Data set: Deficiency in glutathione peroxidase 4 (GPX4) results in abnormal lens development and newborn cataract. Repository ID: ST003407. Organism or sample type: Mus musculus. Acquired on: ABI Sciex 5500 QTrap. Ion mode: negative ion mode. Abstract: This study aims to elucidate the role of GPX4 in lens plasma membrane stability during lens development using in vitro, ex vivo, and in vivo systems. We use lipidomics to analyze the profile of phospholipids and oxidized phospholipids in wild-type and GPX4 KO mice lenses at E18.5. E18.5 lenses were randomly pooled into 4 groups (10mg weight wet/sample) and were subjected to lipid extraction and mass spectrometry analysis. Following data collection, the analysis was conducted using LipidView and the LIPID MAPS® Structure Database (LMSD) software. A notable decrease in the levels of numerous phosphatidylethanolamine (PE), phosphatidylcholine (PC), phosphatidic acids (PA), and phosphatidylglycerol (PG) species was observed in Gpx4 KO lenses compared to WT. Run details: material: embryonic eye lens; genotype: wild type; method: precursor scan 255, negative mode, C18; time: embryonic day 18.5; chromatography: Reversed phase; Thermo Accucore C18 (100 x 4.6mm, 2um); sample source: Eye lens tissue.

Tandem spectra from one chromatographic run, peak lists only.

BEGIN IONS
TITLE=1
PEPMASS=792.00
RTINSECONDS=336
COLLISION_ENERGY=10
379.96 26
388.00 27
418.91 25
454.90 24
469.98 36
490.85 25
527.87 26
547.98 39
567.93 31
587.90 36
688.00 24
711.89 33
751.83 24
791.89 100
END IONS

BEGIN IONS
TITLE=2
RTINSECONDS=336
303.89 14
341.39 69
354.64 10
359.00 24
402.57 37
416.00 37
423.60 39
442.50 8
452.09 45
480.50 16
495.15 10
527.47 100
540.62 43
633.71 12
END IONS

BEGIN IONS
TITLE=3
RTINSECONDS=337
317.50 84
342.84 36
359.60 13
378.80 28
383.45 30
401.62 82
411.29 10
444.00 7
451.80 26
467.00 39
480.36 28
519.00 15
540.28 100
842.00 7
END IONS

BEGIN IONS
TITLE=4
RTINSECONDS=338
314.91 6
319.87 19
358.59 17
401.19 31
411.00 12
462.80 6
481.73 6
540.32 100
639.57 7
END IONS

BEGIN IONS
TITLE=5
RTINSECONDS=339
339.46 73
359.00 100
399.31 33
421.62 47
427.29 27
441.50 8
445.31 20
452.64 10
480.17 63
533.07 94
540.45 55
579.00 8
694.40 37
714.85 10
END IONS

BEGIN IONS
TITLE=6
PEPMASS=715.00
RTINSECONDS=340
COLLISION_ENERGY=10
393.03 32
417.02 48
418.84 33
425.04 37
474.90 34
490.92 48
508.94 36
510.95 53
528.89 49
530.87 68
534.86 39
614.90 66
694.90 62
714.90 100
END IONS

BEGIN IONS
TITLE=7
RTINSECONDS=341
304.15 30
313.64 14
323.10 86
341.00 100
344.43 19
375.40 16
387.17 43
399.33 54
405.00 35
454.59 81
540.27 76
615.57 27
631.40 32
640.82 27
END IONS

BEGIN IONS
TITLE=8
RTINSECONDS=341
314.50 5
322.33 26
339.20 20
358.64 19
379.00 30
400.43 12
405.88 7
414.00 11
424.60 22
479.83 36
488.64 25
531.64 6
540.00 100
863.60 7
END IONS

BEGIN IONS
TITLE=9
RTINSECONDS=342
324.75 13
342.15 30
362.50 4
379.11 37
390.00 11
418.80 11
450.25 51
458.00 5
466.00 11
497.00 18
521.25 11
531.77 62
540.29 100
574.00 5
END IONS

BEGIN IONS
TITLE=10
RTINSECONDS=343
320.19 10
341.00 38
358.80 8
379.00 12
387.40 16
399.33 8
423.35 18
451.85 3
480.50 8
491.70 10
533.33 3
540.40 100
576.00 14
755.00 8
END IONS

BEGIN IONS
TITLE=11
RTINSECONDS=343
323.00 22
340.60 15
355.14 30
359.14 90
387.00 22
399.00 38
406.00 20
429.10 40
452.00 83
480.65 100
511.14 35
531.40 18
540.17 92
694.92 62
END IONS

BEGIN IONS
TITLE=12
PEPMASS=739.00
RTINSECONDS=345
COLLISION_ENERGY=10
474.95 30
494.96 33
514.95 41
534.92 31
554.91 45
574.88 36
578.93 23
598.89 30
618.91 32
658.87 30
678.84 28
698.86 23
718.86 31
738.88 100
END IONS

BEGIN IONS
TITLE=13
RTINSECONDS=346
304.43 15
314.00 18
320.40 26
341.11 37
362.60 18
379.17 34
397.40 9
420.00 18
446.83 66
480.04 28
497.00 14
503.40 9
540.61 100
570.75 12
END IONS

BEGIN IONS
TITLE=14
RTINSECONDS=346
315.00 13
322.75 12
338.80 18
363.25 12
377.25 12
383.60 25
403.70 34
425.94 46
450.00 12
488.50 10
540.42 100
545.50 21
585.25 12
694.58 13
END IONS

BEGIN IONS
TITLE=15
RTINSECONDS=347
304.75 18
338.36 11
342.88 91
354.92 20
359.14 43
398.25 27
401.60 11
404.78 68
425.00 9
458.50 5
467.83 23
518.00 48
540.51 100
END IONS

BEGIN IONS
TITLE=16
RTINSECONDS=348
321.25 64
325.88 33
338.92 21
359.09 98
386.24 40
404.86 40
419.73 43
441.17 52
444.83 38
470.43 24
513.71 43
532.75 100
540.26 38
690.82 24
END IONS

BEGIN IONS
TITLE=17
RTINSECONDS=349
305.00 68
322.00 27
339.67 23
358.50 36
362.58 41
374.24 32
403.80 86
417.50 27
436.75 36
464.53 100
469.82 45
480.00 73
540.14 73
656.75 68
END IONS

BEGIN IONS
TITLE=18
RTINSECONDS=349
321.00 64
335.12 57
343.07 100
378.15 12
382.64 12
424.00 10
428.00 19
444.60 14
451.89 45
464.00 19
480.29 14
531.50 10
540.14 62
559.25 19
END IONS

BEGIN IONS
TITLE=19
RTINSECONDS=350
318.12 24
324.00 8
339.40 24
343.78 76
359.07 68
377.83 18
390.60 24
399.10 68
418.50 34
451.60 36
480.94 100
540.66 74
602.43 20
695.11 14
END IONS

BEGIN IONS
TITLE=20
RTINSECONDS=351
322.82 25
341.87 43
359.08 62
395.31 35
418.76 32
429.60 18
454.75 25
469.60 38
532.06 55
540.12 70
553.43 27
617.00 22
687.31 35
694.75 100
END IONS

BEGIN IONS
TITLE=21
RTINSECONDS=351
322.00 27
339.00 8
343.08 62
358.35 27
379.71 23
398.64 46
416.00 17
427.00 40
480.00 17
491.00 40
512.50 25
540.11 100
574.50 63
608.50 4
END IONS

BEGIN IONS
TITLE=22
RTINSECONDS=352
301.29 36
338.44 64
344.31 100
358.87 44
380.60 24
399.00 72
474.00 36
510.00 36
516.60 24
533.27 72
540.44 96
554.00 32
572.57 40
604.00 24
END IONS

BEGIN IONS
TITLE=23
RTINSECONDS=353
302.38 18
314.80 6
320.54 7
343.36 4
359.00 16
379.62 18
400.38 7
413.82 7
429.00 23
443.71 4
480.17 7
494.64 7
532.14 9
540.27 100
END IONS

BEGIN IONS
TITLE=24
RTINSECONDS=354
316.29 63
359.00 56
372.08 91
384.69 72
402.27 100
430.00 49
444.67 19
483.00 42
492.88 14
532.00 33
540.56 81
694.50 5
END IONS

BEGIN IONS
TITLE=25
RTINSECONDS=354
316.77 36
339.00 57
342.82 33
358.87 100
365.80 6
379.40 10
386.40 10
397.50 38
403.24 41
410.00 32
421.00 43
473.13 24
539.93 76
694.50 21
END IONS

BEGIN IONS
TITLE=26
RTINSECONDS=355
320.38 38
339.18 24
358.31 100
383.40 14
390.82 24
399.00 64
418.57 24
451.00 38
456.75 19
481.91 19
540.57 52
548.43 24
566.25 19
574.00 24
END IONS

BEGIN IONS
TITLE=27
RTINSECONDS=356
301.57 18
314.00 14
342.88 36
359.14 30
377.12 45
390.50 20
405.00 64
418.12 100
431.00 32
438.18 18
450.00 14
461.00 16
490.00 18
541.10 27
END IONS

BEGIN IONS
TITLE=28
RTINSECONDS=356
301.82 17
319.75 46
339.37 100
347.25 15
358.79 37
364.00 15
387.40 52
394.00 15
406.24 62
458.82 19
515.54 56
540.42 73
634.00 23
641.00 17
END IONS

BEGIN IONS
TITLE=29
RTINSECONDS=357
323.14 30
329.40 15
335.43 35
338.87 43
358.86 78
363.71 15
378.56 100
386.60 30
418.24 18
485.00 20
488.83 55
500.83 55
516.50 38
539.56 70
END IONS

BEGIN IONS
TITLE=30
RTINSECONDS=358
302.85 46
318.29 15
342.91 41
350.00 21
374.43 26
380.75 51
414.82 26
428.00 23
443.50 15
451.78 18
458.33 36
490.29 100
532.00 23
540.14 79
END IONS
